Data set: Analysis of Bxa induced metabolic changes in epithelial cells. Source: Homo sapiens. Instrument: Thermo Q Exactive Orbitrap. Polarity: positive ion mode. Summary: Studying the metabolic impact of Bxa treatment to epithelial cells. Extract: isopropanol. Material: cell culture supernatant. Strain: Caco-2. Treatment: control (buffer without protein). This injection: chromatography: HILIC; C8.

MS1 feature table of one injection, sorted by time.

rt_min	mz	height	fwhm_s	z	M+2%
0.45	365.106	1.3e5	2	1	-
0.45	560.471	5.7e4	1	-	-
0.45	214.228	4.4e4	3	-	-
0.45	316.321	3.8e4	63	-	-
0.45	203.053	3.6e4	1	-	-
0.45	466.411	3.2e4	2	1	-
0.45	510.437	2.6e4	2	-	-
0.45	681.484	2.6e4	1	-	-
0.45	356.280	2.5e4	4	1	-
0.45	187.180	2.4e4	2	-	-
0.45	78.723	2.3e4	1	-	-
0.45	576.466	2.2e4	1	-	-
0.45	212.212	2.1e4	1	-	-
0.45	210.058	1.8e4	33	-	-
0.46	273.254	6.3e4	3	1	-
0.46	80.948	4.3e4	3	-	-
0.46	334.223	2.8e4	6	-	-
0.46	346.223	2.0e4	36	-	-
0.46	276.181	1.8e4	3	-	-
0.47	216.923	8.8e4	3	-	-
0.47	86.096	5.4e4	41	-	-
0.47	371.316	4.9e4	43	1	-
0.47	444.309	3.5e4	6	1	-
0.47	90.977	3.2e4	3	-	-
0.47	569.434	3.1e4	1	-	-
0.47	318.228	2.3e4	10	-	-
0.47	218.920	2.3e4	3	-	-
0.47	553.460	2.3e4	2	-	-
0.47	316.212	2.1e4	9	-	-
0.47	274.201	1.8e4	5	-	-
0.47	226.952	1.2e5	3	-	-
0.47	118.086	5.0e4	40	-	-
0.47	158.964	4.3e4	3	-	-
0.47	72.081	2.1e4	6	-	-
0.48	146.980	2.2e4	27	-	-
0.48	144.982	4.5e4	30	-	-
0.48	144.102	3.5e4	40	-	-
0.48	243.942	3.3e4	4	-	-
0.48	135.003	1.8e4	6	-	-
0.49	132.102	1.0e5	42	-	-
0.49	203.081	1.2e5	3	-	-
0.49	107.967	5.3e4	6	-	-
0.49	266.173	2.0e4	10	-	-
0.49	685.436	1.8e4	27	-	-
0.51	250.178	1.0e5	9	1	-
0.51	186.149	6.7e4	17	1	-
0.51	172.133	2.9e4	12	-	-
0.53	128.071	3.9e4	41	-	-
0.54	203.081	1.3e5	2	-	-
0.55	124.087	4.7e4	9	-	-
0.55	146.027	1.7e4	41	-	-
0.58	170.081	1.8e4	41	-	-
0.59	228.069	1.8e4	65	-	-
0.63	128.143	6.1e4	8	-	-
0.63	92.037	3.4e4	40	-	-
0.64	166.086	3.5e4	43	-	-
0.65	90.055	2.1e4	43	-	-
0.67	130.086	3.2e4	60	-	-
0.70	203.081	1.3e5	6	-	-
0.70	195.088	3.9e4	62	-	-
0.71	496.421	4.8e4	43	-	-
0.72	482.406	1.2e5	66	-	-
0.72	124.087	6.1e4	9	1	-
0.74	100.076	6.5e4	18	-	-
0.74	203.081	1.3e5	4	-	-
0.76	439.383	2.5e4	62	-	-
0.80	100.076	6.7e4	3	-	-
0.82	124.087	6.6e4	5	-	-
0.82	116.071	4.3e4	62	-	-
0.82	647.459	2.0e4	29	-	-
0.84	483.409	3.5e4	65	1	-
0.84	223.988	7.0e4	54	-	-
0.84	277.910	1.7e4	26	-	-
0.85	158.154	2.4e4	57	-	-
0.87	203.081	1.3e5	4	-	-
0.90	294.952	1.5e5	19	-	-
0.90	263.184	5.0e4	57	-	-
0.91	514.378	3.3e4	5	1	-
0.91	615.222	2.0e4	3	1	-
0.91	500.362	1.8e4	5	-	-
0.91	269.035	6.9e4	7	-	-
0.91	389.363	3.9e4	5	1	-
0.91	522.951	1.9e4	7	-	-
0.91	394.338	1.7e4	4	-	-
0.92	491.302	4.1e4	4	1	-
0.92	371.352	9.8e4	5	1	-
0.92	566.303	6.9e4	5	-	-
0.92	388.379	5.0e4	5	-	-
0.92	268.014	4.1e4	8	-	-
0.92	406.389	1.7e4	5	1	-
0.93	393.334	5.2e4	5	-	-
0.94	473.958	4.8e4	6	-	-
0.94	251.991	3.6e4	8	-	-
0.94	567.307	1.9e4	5	-	-
0.95	262.960	2.5e4	5	-	-
0.96	526.432	1.1e5	68	-	-
0.96	491.292	5.0e4	7	1	-
0.96	458.315	2.0e4	5	-	-
0.96	232.986	1.8e4	4	-	-
0.97	266.983	2.7e4	7	-	-
1.00	337.053	1.3e5	7	1	6
1.02	81.045	2.5e4	68	-	-
1.03	377.046	4.7e4	7	-	-
1.03	453.081	3.7e4	4	1	-
1.03	362.218	2.0e4	42	-	-
1.03	376.143	1.9e4	7	-	-
1.04	495.992	4.5e4	8	1	-
1.04	369.079	3.4e4	6	-	-
1.04	266.033	2.1e4	7	-	-
1.05	351.939	1.8e4	7	-	-
1.06	357.070	4.0e4	7	-	-
1.06	289.049	2.5e4	7	-	-
1.06	302.269	1.9e4	37	-	-
1.08	174.128	2.6e4	60	-	-
1.08	364.342	2.1e4	5	-	-
1.10	146.081	1.7e4	60	-	-
1.10	336.311	2.5e4	5	-	-
1.11	417.038	6.2e4	9	-	-
1.11	644.495	2.8e4	62	-	-
1.11	513.420	2.0e4	63	-	-
1.13	519.016	2.7e4	6	-	-
1.13	273.091	2.1e4	7	-	-
1.15	279.019	3.1e4	6	-	-
1.15	223.977	2.0e5	5	-	-
1.15	267.019	1.5e5	5	-	-
1.15	487.974	1.1e5	3	-	-
1.15	286.061	8.8e4	5	-	-
1.15	266.001	7.5e4	5	-	-
1.15	286.986	3.8e4	4	-	-
1.15	308.046	1.8e4	5	-	-
1.15	213.993	1.7e4	4	-	-
1.16	242.001	2.3e4	4	-	-
1.16	282.030	2.1e4	4	-	-
1.16	262.986	2.0e4	5	-	-
1.17	237.993	8.5e4	4	-	-
1.17	473.958	4.2e4	6	-	-
1.17	347.867	2.8e4	5	-	-
1.18	349.865	2.9e4	4	-	-
1.18	356.049	1.9e4	5	-	-
1.21	408.369	1.9e4	14	-	-
1.21	688.521	1.7e4	19	-	-
1.22	300.202	2.0e4	64	-	-
1.22	214.180	1.8e4	48	-	-
1.23	380.337	3.1e4	17	-	-
1.23	371.163	2.9e4	8	-	-
1.23	169.086	2.1e4	62	-	-
1.23	244.191	4.9e4	46	1	-
1.23	394.353	3.7e4	61	-	-
1.23	239.149	3.4e4	69	-	-
1.23	385.179	2.0e4	6	1	-
1.24	540.447	4.5e4	62	-	-
1.25	438.379	9.8e4	63	-	-
1.25	571.461	2.8e4	61	-	-
1.27	203.081	1.3e5	6	-	-
1.27	226.180	5.7e4	47	-	-
1.27	357.147	3.0e4	8	1	-
1.28	702.537	2.3e4	18	-	-
1.29	424.364	6.1e4	19	-	-
1.29	584.474	3.4e4	60	-	-
1.29	527.435	3.4e4	62	-	-
1.29	512.416	6.4e4	66	-	-
1.29	452.395	4.7e4	11	1	-
1.29	195.123	3.9e4	61	-	-
1.29	166.097	3.2e4	56	-	-
1.29	318.191	2.1e4	53	-	-
1.30	209.154	2.5e4	47	-	-
1.30	576.535	1.9e4	8	1	-
1.30	114.091	3.2e4	17	-	-
1.30	425.367	1.8e4	16	-	-
1.31	299.070	3.1e4	6	-	-
1.32	570.458	8.5e4	66	-	-
1.33	557.446	1.9e4	18	-	-
1.33	126.895	1.7e4	9	-	-
1.34	100.076	7.4e4	13	-	-
1.34	235.133	3.9e4	62	-	-
1.34	344.228	2.1e4	67	-	-
1.34	658.510	4.0e4	62	1	-
1.35	556.442	5.2e4	64	-	-
1.35	600.469	3.7e4	63	-	-
1.35	250.178	3.3e4	12	-	-
1.35	124.087	6.9e4	50	1	-
1.35	614.484	5.8e4	63	-	-
1.35	158.118	3.2e4	62	-	-
1.35	273.185	1.9e4	3	-	-
1.35	125.071	1.8e4	49	-	-
1.36	203.081	1.3e5	1	-	-
1.37	200.972	3.2e4	18	-	-
1.37	399.123	2.1e4	3	-	-
1.37	615.488	2.0e4	66	-	-
1.38	628.500	2.5e4	20	-	-
1.41	796.739	3.9e4	4	1	-
1.41	792.708	2.6e4	4	1	-
1.42	782.724	2.1e4	4	1	-
1.42	766.693	1.9e4	4	1	-
1.42	794.724	5.1e4	4	1	-
1.42	780.708	2.5e4	4	1	-
1.42	768.708	2.1e4	4	1	-
1.44	714.619	9.4e4	3	1	10
1.44	666.619	7.3e4	3	1	-
1.44	688.603	3.0e4	3	1	-
